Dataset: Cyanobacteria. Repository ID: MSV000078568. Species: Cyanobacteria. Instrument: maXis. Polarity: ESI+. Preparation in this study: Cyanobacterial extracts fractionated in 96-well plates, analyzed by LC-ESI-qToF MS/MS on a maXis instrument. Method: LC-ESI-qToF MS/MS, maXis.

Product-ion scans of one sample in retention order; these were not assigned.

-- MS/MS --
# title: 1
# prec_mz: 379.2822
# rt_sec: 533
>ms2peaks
x=109.107, intensity=51
x=142.093, intensity=50
x=145.102, intensity=77
x=149.030, intensity=55
x=243.941, intensity=55
x=295.195, intensity=101
x=301.208, intensity=186
x=313.204, intensity=135
x=331.220, intensity=60
x=357.209, intensity=54
x=360.983, intensity=51
x=361.287, intensity=68
x=377.308, intensity=113
x=379.281, intensity=1000

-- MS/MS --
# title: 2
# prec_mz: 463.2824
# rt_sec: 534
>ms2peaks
x=240.269, intensity=71
x=319.275, intensity=111
x=320.126, intensity=70
x=355.223, intensity=95
x=356.221, intensity=70
x=393.215, intensity=87
x=407.298, intensity=78
x=430.389, intensity=75
x=444.399, intensity=71
x=460.298, intensity=123
x=461.183, intensity=89
x=461.280, intensity=74
x=461.321, intensity=376
x=463.282, intensity=1000

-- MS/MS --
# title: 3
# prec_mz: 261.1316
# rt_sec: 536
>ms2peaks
x=112.993, intensity=54
x=119.088, intensity=49
x=120.983, intensity=51
x=140.037, intensity=53
x=171.112, intensity=59
x=176.126, intensity=61
x=185.057, intensity=48
x=198.101, intensity=61
x=205.153, intensity=72
x=208.145, intensity=60
x=217.166, intensity=59
x=259.120, intensity=94
x=259.284, intensity=131
x=261.131, intensity=1000

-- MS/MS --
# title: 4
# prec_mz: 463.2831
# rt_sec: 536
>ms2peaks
x=97.117, intensity=197
x=221.225, intensity=187
x=248.255, intensity=155
x=261.105, intensity=181
x=285.225, intensity=194
x=355.669, intensity=148
x=392.780, intensity=165
x=393.219, intensity=168
x=404.255, intensity=161
x=443.139, intensity=165
x=460.295, intensity=197
x=461.192, intensity=184
x=461.308, intensity=226
x=463.287, intensity=1000

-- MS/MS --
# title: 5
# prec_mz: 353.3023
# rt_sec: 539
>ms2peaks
x=171.142, intensity=60
x=207.179, intensity=50
x=276.101, intensity=53
x=283.688, intensity=55
x=301.292, intensity=67
x=313.287, intensity=59
x=315.155, intensity=72
x=319.294, intensity=77
x=324.692, intensity=63
x=331.304, intensity=60
x=332.323, intensity=55
x=337.314, intensity=64
x=351.182, intensity=73
x=353.301, intensity=1000

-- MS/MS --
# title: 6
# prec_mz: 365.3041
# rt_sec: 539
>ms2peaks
x=144.107, intensity=257
x=157.102, intensity=248
x=158.965, intensity=408
x=185.891, intensity=204
x=195.124, intensity=243
x=229.159, intensity=272
x=250.266, intensity=209
x=300.948, intensity=209
x=306.283, intensity=277
x=308.195, intensity=248
x=317.156, intensity=490
x=321.211, intensity=388
x=339.221, intensity=204
x=365.303, intensity=1000

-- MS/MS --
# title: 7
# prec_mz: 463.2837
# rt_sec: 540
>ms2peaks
x=137.133, intensity=797
x=149.026, intensity=779
x=162.137, intensity=779
x=165.105, intensity=864
x=242.292, intensity=848
x=247.237, intensity=779
x=258.060, intensity=983
x=321.280, intensity=1000
x=336.170, intensity=949
x=417.310, intensity=779
x=424.324, intensity=797
x=445.385, intensity=814
x=447.325, intensity=763
x=461.174, intensity=864

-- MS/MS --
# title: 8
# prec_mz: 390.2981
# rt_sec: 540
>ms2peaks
x=135.113, intensity=104
x=141.127, intensity=98
x=149.023, intensity=117
x=260.193, intensity=81
x=264.149, intensity=89
x=283.185, intensity=107
x=347.258, intensity=81
x=357.218, intensity=83
x=363.313, intensity=87
x=369.678, intensity=102
x=372.227, intensity=81
x=387.241, intensity=75
x=388.195, intensity=83
x=390.298, intensity=1000

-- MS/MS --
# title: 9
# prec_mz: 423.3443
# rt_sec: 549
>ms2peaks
x=126.138, intensity=62
x=133.101, intensity=54
x=147.120, intensity=54
x=161.128, intensity=58
x=176.155, intensity=54
x=183.174, intensity=64
x=187.148, intensity=54
x=333.309, intensity=54
x=341.110, intensity=88
x=405.348, intensity=59
x=408.414, intensity=55
x=421.303, intensity=102
x=421.813, intensity=59
x=423.344, intensity=1000

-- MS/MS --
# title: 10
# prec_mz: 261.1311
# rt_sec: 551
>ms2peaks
x=131.004, intensity=79
x=134.969, intensity=58
x=208.140, intensity=112
x=208.262, intensity=60
x=215.123, intensity=72
x=217.142, intensity=55
x=226.150, intensity=60
x=235.201, intensity=56
x=245.182, intensity=55
x=249.146, intensity=67
x=259.077, intensity=84
x=259.164, intensity=39
x=259.285, intensity=72
x=261.130, intensity=1000

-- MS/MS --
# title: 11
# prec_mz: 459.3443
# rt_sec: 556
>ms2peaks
x=137.130, intensity=115
x=149.132, intensity=62
x=151.132, intensity=62
x=203.106, intensity=68
x=275.117, intensity=74
x=330.244, intensity=63
x=381.298, intensity=67
x=442.359, intensity=73
x=445.368, intensity=112
x=456.282, intensity=166
x=456.400, intensity=66
x=457.277, intensity=133
x=457.309, intensity=96
x=459.343, intensity=1000

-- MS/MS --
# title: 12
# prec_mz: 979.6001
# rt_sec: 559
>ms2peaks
x=148.051, intensity=108
x=151.969, intensity=108
x=409.295, intensity=122
x=441.267, intensity=128
x=474.208, intensity=117
x=494.553, intensity=161
x=529.363, intensity=115
x=555.227, intensity=117
x=770.841, intensity=124
x=879.610, intensity=108
x=885.835, intensity=158
x=906.798, intensity=117
x=977.608, intensity=115
x=979.592, intensity=1000

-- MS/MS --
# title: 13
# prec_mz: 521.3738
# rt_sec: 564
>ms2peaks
x=136.078, intensity=29
x=136.102, intensity=34
x=260.160, intensity=48
x=274.215, intensity=101
x=380.303, intensity=39
x=383.231, intensity=45
x=479.269, intensity=113
x=480.267, intensity=74
x=518.266, intensity=29
x=518.376, intensity=30
x=519.319, intensity=85
x=519.360, intensity=97
x=519.552, intensity=35
x=521.373, intensity=1000

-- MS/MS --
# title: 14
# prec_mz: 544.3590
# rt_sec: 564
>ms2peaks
x=122.097, intensity=49
x=133.087, intensity=44
x=151.075, intensity=52
x=189.095, intensity=46
x=203.151, intensity=44
x=213.998, intensity=48
x=234.112, intensity=59
x=254.256, intensity=46
x=306.203, intensity=43
x=464.354, intensity=54
x=466.376, intensity=45
x=497.331, intensity=45
x=542.037, intensity=47
x=544.357, intensity=1000

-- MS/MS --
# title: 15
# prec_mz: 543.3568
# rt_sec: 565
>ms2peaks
x=256.266, intensity=44
x=263.021, intensity=34
x=301.296, intensity=31
x=305.212, intensity=33
x=320.873, intensity=33
x=373.163, intensity=29
x=477.146, intensity=34
x=480.316, intensity=68
x=518.166, intensity=29
x=540.347, intensity=29
x=541.328, intensity=29
x=541.336, intensity=67
x=541.381, intensity=43
x=543.356, intensity=1000

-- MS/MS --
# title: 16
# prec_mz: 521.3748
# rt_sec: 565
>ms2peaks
x=256.170, intensity=78
x=270.308, intensity=82
x=274.218, intensity=92
x=286.180, intensity=88
x=288.199, intensity=119
x=305.226, intensity=75
x=371.232, intensity=81
x=439.314, intensity=78
x=479.267, intensity=91
x=493.374, intensity=75
x=504.417, intensity=100
x=519.349, intensity=274
x=519.549, intensity=101
x=521.373, intensity=1000

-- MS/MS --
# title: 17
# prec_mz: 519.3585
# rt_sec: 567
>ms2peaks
x=53.068, intensity=156
x=206.089, intensity=181
x=210.133, intensity=181
x=270.313, intensity=162
x=302.195, intensity=171
x=361.283, intensity=159
x=414.339, intensity=162
x=442.322, intensity=175
x=499.429, intensity=152
x=515.973, intensity=149
x=517.225, intensity=229
x=517.323, intensity=178
x=517.360, intensity=327
x=519.358, intensity=1000

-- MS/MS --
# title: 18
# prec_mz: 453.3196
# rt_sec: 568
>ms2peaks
x=141.127, intensity=98
x=161.098, intensity=90
x=175.098, intensity=91
x=175.153, intensity=81
x=310.319, intensity=83
x=326.278, intensity=95
x=353.298, intensity=102
x=385.307, intensity=86
x=399.680, intensity=93
x=413.263, intensity=216
x=414.266, intensity=93
x=425.392, intensity=79
x=451.323, intensity=128
x=453.318, intensity=1000

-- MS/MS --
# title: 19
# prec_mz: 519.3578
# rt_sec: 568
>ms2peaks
x=160.835, intensity=191
x=199.158, intensity=202
x=206.117, intensity=195
x=283.199, intensity=221
x=301.179, intensity=187
x=324.211, intensity=187
x=337.165, intensity=195
x=382.851, intensity=187
x=479.350, intensity=229
x=481.348, intensity=218
x=484.307, intensity=183
x=485.797, intensity=183
x=517.366, intensity=340
x=519.362, intensity=1000

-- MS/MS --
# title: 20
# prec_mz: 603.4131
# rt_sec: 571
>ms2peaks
x=131.086, intensity=74
x=154.128, intensity=68
x=232.132, intensity=80
x=280.133, intensity=64
x=307.088, intensity=66
x=352.793, intensity=89
x=385.238, intensity=104
x=390.181, intensity=70
x=481.276, intensity=68
x=601.351, intensity=120
x=601.397, intensity=68
x=601.435, intensity=118
x=601.479, intensity=83
x=603.410, intensity=1000

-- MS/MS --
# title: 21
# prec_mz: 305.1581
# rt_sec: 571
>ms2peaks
x=130.998, intensity=141
x=131.999, intensity=74
x=145.126, intensity=70
x=159.043, intensity=77
x=166.997, intensity=72
x=171.030, intensity=72
x=190.081, intensity=74
x=220.938, intensity=69
x=221.012, intensity=99
x=242.978, intensity=88
x=271.203, intensity=81
x=303.107, intensity=89
x=303.227, intensity=95
x=305.158, intensity=1000

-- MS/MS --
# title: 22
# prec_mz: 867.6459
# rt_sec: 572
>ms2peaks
x=378.322, intensity=133
x=435.309, intensity=79
x=437.362, intensity=102
x=439.317, intensity=942
x=440.319, intensity=391
x=441.300, intensity=114
x=451.317, intensity=1000
x=452.323, intensity=370
x=453.325, intensity=132
x=455.290, intensity=115
x=469.326, intensity=128
x=471.344, intensity=117
x=593.273, intensity=105
x=867.636, intensity=337

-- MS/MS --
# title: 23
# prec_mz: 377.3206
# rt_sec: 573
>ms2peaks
x=95.089, intensity=38
x=144.099, intensity=39
x=155.083, intensity=45
x=157.101, intensity=203
x=158.106, intensity=39
x=159.117, intensity=230
x=166.090, intensity=39
x=171.116, intensity=97
x=184.118, intensity=43
x=251.183, intensity=66
x=253.194, intensity=47
x=363.296, intensity=36
x=375.283, intensity=49
x=377.320, intensity=1000

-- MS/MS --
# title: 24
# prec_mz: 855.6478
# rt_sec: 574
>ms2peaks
x=226.953, intensity=352
x=429.287, intensity=112
x=431.361, intensity=119
x=439.316, intensity=1000
x=440.318, intensity=350
x=441.300, intensity=173
x=441.332, intensity=115
x=457.322, intensity=184
x=466.530, intensity=145
x=494.332, intensity=112
x=494.568, intensity=236
x=495.352, intensity=119
x=814.631, intensity=136
x=855.651, intensity=201

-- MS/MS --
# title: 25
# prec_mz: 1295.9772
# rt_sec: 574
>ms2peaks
x=160.086, intensity=106
x=439.319, intensity=646
x=440.321, intensity=362
x=451.318, intensity=1000
x=452.320, intensity=765
x=453.371, intensity=147
x=453.866, intensity=106
x=467.286, intensity=157
x=469.327, intensity=213
x=867.647, intensity=518
x=868.647, intensity=160
x=879.635, intensity=393
x=880.641, intensity=280
x=897.797, intensity=119

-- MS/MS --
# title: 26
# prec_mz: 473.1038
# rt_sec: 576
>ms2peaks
x=116.050, intensity=120
x=128.144, intensity=73
x=129.984, intensity=86
x=172.116, intensity=472
x=173.122, intensity=180
x=286.032, intensity=73
x=302.198, intensity=73
x=373.213, intensity=86
x=454.367, intensity=100
x=470.359, intensity=86
x=471.106, intensity=1000
x=471.270, intensity=81
x=471.352, intensity=106
x=473.101, intensity=922

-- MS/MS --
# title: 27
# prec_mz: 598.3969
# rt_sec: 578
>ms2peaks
x=90.977, intensity=114
x=145.109, intensity=135
x=173.081, intensity=101
x=177.112, intensity=130
x=211.066, intensity=124
x=323.066, intensity=110
x=436.508, intensity=101
x=518.402, intensity=103
x=557.375, intensity=151
x=587.416, intensity=103
x=587.896, intensity=103
x=595.384, intensity=583
x=596.377, intensity=149
x=598.400, intensity=1000

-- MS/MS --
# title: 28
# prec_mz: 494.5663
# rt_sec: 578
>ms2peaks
x=223.248, intensity=11
x=226.951, intensity=43
x=257.148, intensity=11
x=260.174, intensity=10
x=288.918, intensity=15
x=451.320, intensity=24
x=452.317, intensity=12
x=457.133, intensity=12
x=481.346, intensity=10
x=491.415, intensity=11
x=491.669, intensity=10
x=492.343, intensity=24
x=492.549, intensity=12
x=494.567, intensity=1000

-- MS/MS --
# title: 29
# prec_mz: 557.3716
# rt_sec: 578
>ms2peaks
x=171.119, intensity=16
x=234.189, intensity=16
x=318.281, intensity=15
x=324.068, intensity=20
x=375.246, intensity=15
x=446.177, intensity=18
x=461.769, intensity=18
x=485.384, intensity=20
x=514.324, intensity=16
x=544.418, intensity=18
x=554.373, intensity=17
x=554.844, intensity=17
x=555.385, intensity=16
x=557.372, intensity=1000

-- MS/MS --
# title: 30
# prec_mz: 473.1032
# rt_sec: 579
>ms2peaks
x=116.052, intensity=109
x=172.116, intensity=405
x=227.019, intensity=54
x=233.155, intensity=83
x=268.021, intensity=55
x=286.037, intensity=95
x=332.962, intensity=64
x=337.300, intensity=79
x=435.324, intensity=215
x=436.330, intensity=53
x=459.301, intensity=54
x=464.832, intensity=56
x=471.105, intensity=1000
x=473.104, intensity=638
